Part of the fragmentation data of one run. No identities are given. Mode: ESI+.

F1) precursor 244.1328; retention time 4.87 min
188.072  100
189.076  19
229.093  17
189.053  15
134.065  15
188.048  14
185.104  10
174.059  9
128.064  7
131.046  6
184.077  6
211.076  5
198.989  5
187.041  5
189.031  5
214.062  5
220.952  4
223.037  4
160.086  3
197.115  3

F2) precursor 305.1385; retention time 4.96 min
259.096  100
229.050  32
303.106  14
260.100  13
227.071  13
244.073  7
201.058  5
243.059  5
303.051  5
194.934  4
112.045  4
213.056  4
270.060  4
185.138  4
258.190  4
121.027  4
181.072  4
145.054  3
179.031  3
277.096  3
274.054  3
303.073  3
229.089  3
259.040  3
263.026  3
193.086  3
259.014  3
256.903  2
273.066  2
89.879  2
255.961  2
251.982  2
262.977  2
248.947  2
290.907  2
203.034  2

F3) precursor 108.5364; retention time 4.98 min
98.511  100
96.010  39
82.997  15
95.509  14
96.136  13
79.282  12
98.547  9

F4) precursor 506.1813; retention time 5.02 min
285.113  100
267.102  57
243.101  41
175.037  19
286.112  17
241.089  17
268.105  14
159.040  11
201.055  9
450.125  9
163.038  9
190.076  7
425.710  7
244.114  7
419.071  7
123.043  6
213.054  6
339.091  6
264.025  6
222.092  6
121.027  5
176.042  5
215.051  5
243.139  5
276.949  5
342.898  5
163.006  5
194.097  5
123.079  5
169.062  5
277.182  5
283.058  5
284.114  5
451.903  5
490.157  5
189.017  4

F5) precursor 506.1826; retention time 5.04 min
285.113  100
267.103  54
241.086  40
175.039  25
243.102  18
261.116  16
268.105  11
250.934  10
286.110  10
160.086  9
149.130  9
358.918  9
162.025  8
391.001  8
411.164  8
201.044  8
189.025  8
282.982  7
335.163  7
392.783  7
173.063  7
503.318  7
227.067  7
288.968  7
413.111  7
450.306  7
213.093  6
262.157  6
109.099  6
124.085  6
255.135  6
481.972  6
176.039  6
199.150  6
276.983  6
355.149  6

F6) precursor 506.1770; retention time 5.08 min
285.112  100
267.103  40
243.102  28
175.039  20
286.116  14
268.106  13
123.079  9
201.055  7
163.036  6
241.087  6
191.033  5
287.119  4
244.099  4
205.102  3
372.842  3
472.192  3
487.153  3
197.064  3
310.893  3
153.074  3
227.070  3
230.008  3
267.053  3
350.913  3
470.116  3
471.127  3
299.084  3
131.052  2
147.048  2
220.986  2
239.025  2
453.114  2
242.086  2
343.036  2
245.076  2
135.079  2

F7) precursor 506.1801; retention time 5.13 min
285.112  100
286.115  23
471.145  17
487.151  7
213.052  7
337.108  6
281.119  6
281.080  5
267.098  5
504.168  4
471.084  4
283.092  4
286.081  4
291.089  4
192.036  3
458.828  3
469.119  3
413.098  3
246.098  3
361.041  3
392.355  3
247.173  3
349.886  3
406.115  3
461.805  3
487.514  3
243.099  3
289.016  3
251.056  3
280.105  3
299.125  3
361.122  3
404.371  3
181.061  3
228.106  3
269.101  3

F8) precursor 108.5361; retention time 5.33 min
87.004  100
100.028  22
99.949  14
96.010  13

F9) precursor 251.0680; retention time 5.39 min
251.068  100
168.120  1

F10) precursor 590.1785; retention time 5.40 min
371.105  100
476.138  62
275.075  56
380.111  29
372.110  23
266.070  21
477.142  19
381.113  7
276.078  6
365.107  5
229.084  5
185.059  5
303.057  4
321.066  4
211.075  4
362.098  3
373.103  3
248.055  3
478.149  3
213.055  2
383.120  2
267.062  2
496.654  2
371.311  2
257.064  2
485.142  2
230.083  2
371.039  1
287.089  1
380.049  1
186.063  1
258.055  1
212.080  1
497.153  1
183.080  1
239.044  1

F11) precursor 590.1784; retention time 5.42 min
476.140  100
371.105  81
275.075  50
266.072  23
380.105  22
477.142  20
372.106  16
229.082  10
477.652  9
303.057  8
213.054  7
365.134  6
321.063  6
475.971  6
230.084  5
267.070  5
276.077  5
476.557  5
331.051  5
349.072  5
251.058  5
266.793  5
248.054  5
541.121  5
322.838  4
478.134  4
215.077  4
381.119  4
362.771  4
212.078  4
259.899  4
366.144  4
211.076  3
246.956  3
476.213  3
476.373  3

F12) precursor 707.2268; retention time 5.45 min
251.068  100
476.141  39
269.078  32
371.105  30
479.148  22
266.071  20
477.141  14
252.072  14
380.111  13
229.086  12
257.066  10
480.147  7
362.095  7
270.079  6
275.076  6
372.107  4
248.063  4
303.053  4
285.040  3
267.076  2
497.162  2
211.077  2
304.057  2
321.057  2
253.076  2
498.147  2
485.145  2
513.123  1
185.065  1
230.091  1
187.037  1
476.402  1
476.530  1
257.781  1
276.076  1
266.277  1

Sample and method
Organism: Citrus sinensis
Instrument: maXis 4G
Preparation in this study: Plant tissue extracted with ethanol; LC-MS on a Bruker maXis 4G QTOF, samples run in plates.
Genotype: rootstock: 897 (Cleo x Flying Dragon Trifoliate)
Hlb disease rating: 4
Health: Sick
Strain: Ruby Red
Material: Roots
Study: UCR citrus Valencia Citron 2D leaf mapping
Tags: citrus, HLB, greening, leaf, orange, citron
